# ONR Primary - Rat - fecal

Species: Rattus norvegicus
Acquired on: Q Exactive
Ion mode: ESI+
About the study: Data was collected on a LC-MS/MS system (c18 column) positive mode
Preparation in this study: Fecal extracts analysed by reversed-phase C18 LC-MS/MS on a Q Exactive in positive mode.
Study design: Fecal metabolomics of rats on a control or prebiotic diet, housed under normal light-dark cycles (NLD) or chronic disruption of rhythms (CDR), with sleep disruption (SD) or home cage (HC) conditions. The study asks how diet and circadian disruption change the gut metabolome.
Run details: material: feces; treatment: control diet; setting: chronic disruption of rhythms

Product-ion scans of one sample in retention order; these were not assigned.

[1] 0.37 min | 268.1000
223.1443 36
208.0605 141
164.0702 43
136.0619 999
101.0598 44

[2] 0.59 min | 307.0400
307.0409 94
208.0421 264
207.0387 999
206.0569 97
205.0419 145
179.0438 40
170.0727 106

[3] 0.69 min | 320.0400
320.0356 327
284.9986 57
221.0360 53
205.0424 51
204.0570 41
204.0300 46
203.0258 999
189.0869 61
184.9964 35
175.0309 128
168.0571 141
143.0818 37
138.1127 33
116.0709 46
86.0965 61
62.9233 32

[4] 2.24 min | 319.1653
319.1648 999
296.8531 59
252.1031 53
246.7986 54
219.1134 113
104.8618 46
101.0597 51
84.0810 45

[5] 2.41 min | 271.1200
271.1167 999
266.9108 52
266.0351 50
253.1946 49
248.9015 58
248.0226 41
229.8552 39
210.9217 74
199.9597 40
194.8073 39
192.9113 168
178.0388 44
174.9007 74
173.9113 35
145.1015 42
102.9704 43
84.9598 91

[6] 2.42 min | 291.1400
273.1276 120
247.1639 55
168.8061 51
128.0531 999
102.0377 186
79.8788 50

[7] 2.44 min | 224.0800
224.0840 219
208.0608 57
207.0574 999
206.0734 127
189.0467 98
180.0662 34
179.0624 603
165.0104 36
163.0311 99
151.0314 33
138.9947 32
125.0154 910
67.0547 89

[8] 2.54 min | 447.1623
447.1634 371
411.8153 41
406.2289 443
405.2248 999
403.2110 44
254.1989 38
215.8806 39
114.9349 39
91.8831 39
86.9447 34
70.0658 53

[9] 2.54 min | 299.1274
299.1255 747
282.1232 41
217.2558 38
175.0751 361
163.0762 151
161.0607 41
151.0757 42
149.0602 222
137.0603 155
123.0442 999
105.0986 32
86.0967 35
70.0656 31

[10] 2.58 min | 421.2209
421.2194 999
403.2076 37
386.0797 189
371.9751 41
309.6645 34
288.0775 81
246.0665 169
231.0557 176
230.0476 176
215.0401 348
213.9825 31
157.0120 36
110.0216 38
109.0408 31

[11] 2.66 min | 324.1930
324.1898 119
211.1065 67
181.0975 999
163.0866 115
126.0922 65
83.0862 32

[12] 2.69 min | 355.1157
355.1160 999
336.1853 68
269.2393 71
234.9404 82
196.1465 88
185.1291 150
177.8618 87
175.1827 67
88.0770 59
86.0965 61

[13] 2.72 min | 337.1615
337.1622 999
258.1826 60
196.0976 59
147.0303 55
100.1246 53
75.9523 51

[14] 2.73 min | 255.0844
255.0839 685
250.9380 74
249.0651 111
232.9281 122
232.0593 232
231.0545 999
217.8657 63
217.0610 68
213.0441 517
181.9925 64
145.1009 79
84.9600 94
80.1063 67
61.9340 61

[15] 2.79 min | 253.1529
253.1527 999
207.1378 19
171.1174 20
157.1015 15
147.1174 26
133.0645 24
131.0854 17
122.0970 17
119.0862 17
117.0706 18
105.0695 14
97.0651 16
81.0702 20
79.0540 17

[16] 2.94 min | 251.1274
251.1256 504
233.1177 116
232.9289 79
215.1075 255
205.1225 233
195.1180 104
193.0864 511
191.1067 705
189.1266 68
187.1121 239
173.0963 127
169.1013 101
163.1111 77
163.0765 62
159.1175 64
149.0965 306
147.0803 73
145.1018 77
141.0709 68
137.0600 129
133.1013 82
131.0856 112
121.0649 69
117.0914 108
117.0699 74
113.0598 68
109.0651 143
59.0497 999

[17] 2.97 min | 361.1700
361.1664 999
148.0737 193
81.0702 47
52.0182 30

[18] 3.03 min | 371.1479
371.1487 112
291.1703 101
167.0900 69
166.0864 999
148.0757 123

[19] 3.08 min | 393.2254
393.2287 999
375.2173 92
313.1528 82
77.9167 51

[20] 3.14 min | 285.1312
285.1312 999
267.2108 77
239.1814 46
212.1544 36
211.1475 58
201.1653 38
197.1319 70
197.0642 44
159.1173 61
157.1017 53
149.1328 37
147.1167 65
145.0655 53
143.0858 48
135.1166 38
133.1010 60
131.0854 48
123.0436 48
119.0859 37
109.1018 60
107.1193 36
107.0859 42
105.0706 60
100.8749 34
95.0858 57
93.0702 43
91.0297 36
81.0700 37

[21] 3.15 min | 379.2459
379.2467 999
361.1628 85
258.2441 55
185.1661 122
91.0549 65
86.0969 101
77.9200 52
58.0659 52
57.0667 42

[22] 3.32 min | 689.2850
605.1385 52
591.3171 296
555.1713 45
537.8660 48
466.2343 280
439.1537 50
404.8568 45
396.9865 59
344.1731 999
343.1651 489
329.1497 52
220.0808 42
186.1539 45
180.1021 302
62.0004 35

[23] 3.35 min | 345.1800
345.1766 993
328.1715 36
327.2281 37
327.1675 999
235.1485 32
229.0310 31
202.0841 56
190.0836 220
178.0845 69
171.1172 40
157.1016 34
145.1010 42
144.1023 51
133.1006 45
131.0860 48
121.1010 47
119.0859 47
109.1016 44
107.0851 33
93.0701 42
81.0702 37
55.0546 30

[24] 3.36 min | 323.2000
305.1720 205
305.1432 37
287.1665 107
283.0639 30
245.1652 55
182.1185 99
180.1022 342
169.1064 34
168.1021 999
166.0857 77
156.1023 47
138.0918 45
124.0764 50
122.0967 39
119.0862 38
109.1020 32
109.0843 35
108.0809 768
107.0862 31
95.0856 40
81.0705 37

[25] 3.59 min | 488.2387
362.1900 138
361.1904 30
355.1627 35
346.1469 38
345.1446 512
303.1712 319
204.9768 33
195.0900 32
180.1020 999
124.0758 40
109.9535 30

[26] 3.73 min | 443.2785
443.2756 618
425.2682 999
407.2578 101
397.2747 320
380.2673 65
379.2638 562
361.2493 114
267.1736 117
265.1591 70
259.0866 110
249.1649 83
225.1631 78
223.1474 67
211.1486 64
183.1176 113
173.1317 79
171.1168 101
159.1171 97
135.1165 64
133.1014 63
121.1011 71
113.0960 197
107.0853 204
105.0699 123
95.0854 97
93.0698 86
83.0856 62
81.0701 257

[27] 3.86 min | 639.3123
639.3124 80
515.2330 37
514.2284 442
470.2397 173
390.1463 37
389.1448 615
346.1580 76
345.1552 999
337.1486 39
224.0661 914
212.0659 604

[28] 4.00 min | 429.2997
429.3050 584
411.2896 999
365.2838 257
253.1964 207
211.1484 186
199.1487 155
197.1328 131
187.1484 152
185.1328 151
183.1167 141
173.1322 153
161.1326 184
159.1170 384
157.1013 280
147.1168 165
145.1013 195
135.1167 131
133.1013 172
131.0857 192
121.1013 126
119.0855 161
113.0962 188
109.1013 153
107.0856 167
105.0701 140
101.0598 190
95.0857 270
81.0701 370

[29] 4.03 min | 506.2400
506.2448 52
484.2282 71
483.2264 999
465.2152 238
437.2196 157
422.0510 41
419.2110 83
407.3725 39
401.2017 218
307.1446 47
235.1241 56
215.0814 80
199.1478 46
180.1023 157
179.0707 38
171.0918 563
170.8545 33
161.1326 39
154.0651 145
149.1316 38
135.1167 33
126.0918 47
100.0709 32
91.9119 34
84.9599 62

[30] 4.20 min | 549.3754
549.3815 999
450.3764 39
301.1843 57
300.1781 52
180.1026 37
107.0855 36

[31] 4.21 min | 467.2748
467.2728 999
449.2643 239
239.8068 62
225.1284 70
211.1471 80
201.1273 77
185.1327 89
179.1074 59
173.1326 97
159.1169 149
153.8449 64
151.1121 70
139.1122 75
139.0501 718
133.1008 147
123.1163 62
121.1010 106
119.0857 97
109.1015 154
107.0859 125
95.0857 72
93.0700 135
83.0861 70
83.0493 94
81.0703 138
67.0548 78

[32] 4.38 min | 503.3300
485.2883 999
440.3122 543
195.0461 444
173.1329 579
149.0966 722
131.1768 490
121.1012 719
119.0853 593
112.9432 477
109.1014 705
107.0857 608
95.0854 628
93.0699 737
91.9513 466
91.9128 903
69.0189 417

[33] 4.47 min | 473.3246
473.3235 999
455.3156 106
437.3048 100
432.2821 76
431.2781 92
420.9431 59
237.1644 60
223.1476 64
185.1322 85
175.1496 77
171.1168 93
161.1329 83
159.1169 208
157.1012 160
147.1169 226
145.1012 87
135.1168 90
133.1013 200
127.1118 83
121.1015 109
119.0854 64
109.1013 329
107.0856 80
95.0856 230
93.0700 52
85.0650 58
81.0701 169
69.0703 59

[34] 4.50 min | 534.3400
534.3388 78
466.2582 31
465.2532 198
447.2417 181
429.2316 73
411.2215 40
363.2363 91
362.2330 999
344.2224 211
326.2106 59

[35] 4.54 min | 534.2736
512.2627 103
511.2558 818
493.2478 258
466.2611 70
465.2534 548
448.2457 121
447.2419 999
429.2324 322
411.2220 228
381.6722 60
362.2319 274
248.8758 56
194.9323 57
76.0752 59

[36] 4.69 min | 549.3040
549.2988 999
530.3427 30
509.2189 117
463.2120 30
450.4259 28
445.2054 113
430.8959 27
429.1538 28
427.1955 27
425.2265 27
424.2210 252
344.0919 24
306.3153 29
259.1721 22
259.1423 101
216.9792 26
181.0783 23
103.0554 22
95.0858 25
53.0347 17

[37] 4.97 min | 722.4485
431.2729 36
430.2702 354
305.1857 300
293.1876 40
288.1577 37
287.1756 82
181.1059 34
180.1020 999
168.1024 177
166.0862 86

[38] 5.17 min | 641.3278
349.1498 87
338.1541 45
337.1497 612
315.1674 195
225.0695 56
224.0660 999
212.0659 388

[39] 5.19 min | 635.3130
510.2299 134
462.3213 95
456.2187 109
385.1440 109
367.1544 295
350.1480 38
349.1823 53
349.1438 999
343.1425 105
331.1379 185
242.0707 45
224.0613 177
164.0474 30
140.0685 44

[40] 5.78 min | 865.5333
642.8352 50
543.4995 45
473.2409 288
437.2646 184
429.6970 47
191.0904 38
150.8631 39
142.0762 43
82.9453 78
80.9481 999
54.9601 35

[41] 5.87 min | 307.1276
307.1280 999
159.0394 579

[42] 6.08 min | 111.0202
97.0096 342
96.0093 123
89.0021 34
88.0044 497
87.0042 999
77.9991 171

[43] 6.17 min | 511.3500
511.3425 424
385.2581 55
293.1853 487
275.1753 57
220.1794 38
219.1746 999
168.1022 653
150.0915 38

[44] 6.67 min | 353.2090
353.2094 999
236.1119 54
135.0307 46
90.9767 106
80.9481 95

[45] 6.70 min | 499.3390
499.3333 999
347.2563 24
263.8909 22
226.9520 21
128.1731 21
108.8760 17
90.9767 109
81.9968 20

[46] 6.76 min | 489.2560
489.2562 118
422.2733 66
421.2693 999
330.0034 35
266.2480 31
213.9329 33
153.8430 40
141.0726 53
90.9768 191
64.0693 30

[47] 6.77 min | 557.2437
557.2446 102
489.2575 232
471.8214 60
471.7558 66
470.4628 56
421.2683 999
309.7372 59
223.8329 58
163.8818 47
90.9767 388
89.0603 98
51.9730 44

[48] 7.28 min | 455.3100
455.3123 999
362.8567 30
355.2613 153
91.9494 27
81.0701 28
56.0592 19

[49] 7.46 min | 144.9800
144.9821 54
121.9662 999
103.9556 119
62.9295 190

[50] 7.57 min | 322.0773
300.0623 119
299.0615 999
283.0303 153
281.0496 115

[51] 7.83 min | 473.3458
356.7379 51
349.3267 47
200.9527 417
159.0844 278
141.0732 999
99.0263 255
71.0651 44
70.0495 38
64.9779 350
52.9603 35
